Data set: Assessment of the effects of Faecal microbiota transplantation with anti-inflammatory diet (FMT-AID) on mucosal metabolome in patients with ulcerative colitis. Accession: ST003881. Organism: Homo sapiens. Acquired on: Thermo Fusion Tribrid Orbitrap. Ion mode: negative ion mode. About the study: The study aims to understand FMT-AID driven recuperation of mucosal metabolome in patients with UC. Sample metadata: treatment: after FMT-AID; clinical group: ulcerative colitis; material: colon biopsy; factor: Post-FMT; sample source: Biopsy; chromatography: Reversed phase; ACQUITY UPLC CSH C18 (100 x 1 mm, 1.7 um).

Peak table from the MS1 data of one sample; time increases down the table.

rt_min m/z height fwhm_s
12.23 266.0362 4.9e4 27
12.23 234.9119 2.1e4 73
12.23 280.9382 1.8e4 34
12.23 258.0205 1.8e4 23
12.23 254.0544 1.5e4 27
12.23 188.9028 1.4e4 32
12.23 246.5768 1.4e4 23
12.23 327.9212 1.0e4 36
12.26 306.9193 2.8e4 52
12.26 306.9377 2.4e4 28
12.26 150.9828 2.3e4 43
12.26 284.8778 1.7e4 25
12.26 320.9533 1.4e4 20
12.26 174.0020 1.3e4 46
12.26 582.8810 1.2e4 39
12.26 259.0102 1.1e4 25
12.26 442.8941 1.1e4 23
12.26 370.8868 1.0e4 53
12.29 215.9218 8.0e4 32
12.29 90.9938 3.3e4 36
12.29 207.9676 1.8e4 52
12.29 294.8854 1.6e4 60
12.29 253.9188 1.4e4 48
12.29 222.9483 1.2e4 48
12.29 504.8647 1.1e4 30
12.29 216.9220 9.7e3 20
12.32 238.9318 3.6e4 68
12.32 374.9067 1.6e4 34
12.32 100.9315 1.2e4 21
12.32 195.9533 1.0e4 50
12.35 140.9859 1.0e5 52
12.35 228.9603 3.5e4 39
12.38 91.0135 3.4e4 21
12.38 185.9112 2.0e4 34
12.38 346.0560 1.2e4 43
12.38 339.8779 1.1e4 36
12.38 164.0716 1.1e4 78
12.41 119.9468 7.4e4 71
12.44 164.9272 1.7e5 85
12.44 458.0614 1.7e4 93
12.44 364.1252 1.6e4 87
12.44 116.9143 1.3e4 55
12.44 240.9288 1.3e4 66
12.44 349.9067 9.7e3 30
12.47 166.9243 5.4e4 85
12.47 121.9439 2.7e4 75
12.47 94.9249 1.8e4 53
12.47 271.9294 1.5e4 62
12.47 302.8993 1.4e4 73
12.47 233.8611 1.3e4 43
12.50 119.9074 3.3e4 71
12.50 92.9278 2.7e4 55
12.50 177.9569 2.7e4 82
12.50 138.9801 2.3e4 82
12.53 232.9148 5.5e4 73
12.53 226.9963 1.8e4 64
12.53 289.9341 1.7e4 43
12.53 213.9151 1.6e4 57
12.53 279.8667 1.1e4 41
12.53 121.9045 1.1e4 70
12.53 329.8492 1.1e4 36
12.53 171.0429 1.0e4 76
12.53 146.9829 9.8e3 78
12.56 201.8892 2.6e4 37
12.56 257.0070 2.1e4 55
12.56 207.0147 1.4e4 71
12.56 221.0104 1.4e4 68
12.56 351.9051 1.1e4 53
12.59 211.9181 5.2e4 55
12.59 315.8335 3.3e4 57
12.59 219.9516 2.4e4 62
12.59 193.9519 2.1e4 55
12.59 136.8630 2.0e4 25
12.59 203.8863 1.7e4 41
12.59 450.0803 1.1e4 36
12.62 146.9232 3.6e4 21
12.62 136.9644 2.1e4 62
12.62 199.0013 1.6e4 66
12.62 281.8635 1.2e4 64
12.65 134.8945 1.1e5 71
12.65 267.8481 4.6e4 59
12.65 547.9575 2.3e4 27
12.65 174.8871 2.2e4 75
12.65 325.5372 1.7e4 39
12.68 221.8425 4.0e4 61
12.68 136.8916 3.6e4 68
12.68 438.5667 1.9e4 39
12.68 154.8984 1.4e4 59
12.68 171.8315 1.1e4 27
12.71 255.8222 5.2e4 48
12.71 169.8334 2.7e4 52
12.71 259.8163 2.1e4 43
12.71 125.8730 1.7e4 57
12.71 127.8701 1.1e4 52
12.74 265.8510 6.8e4 59
12.74 104.9537 6.0e4 82
12.74 219.8454 5.9e4 57
12.74 257.8193 5.5e4 46
12.74 205.8397 4.4e4 50
12.74 217.8656 4.0e4 53
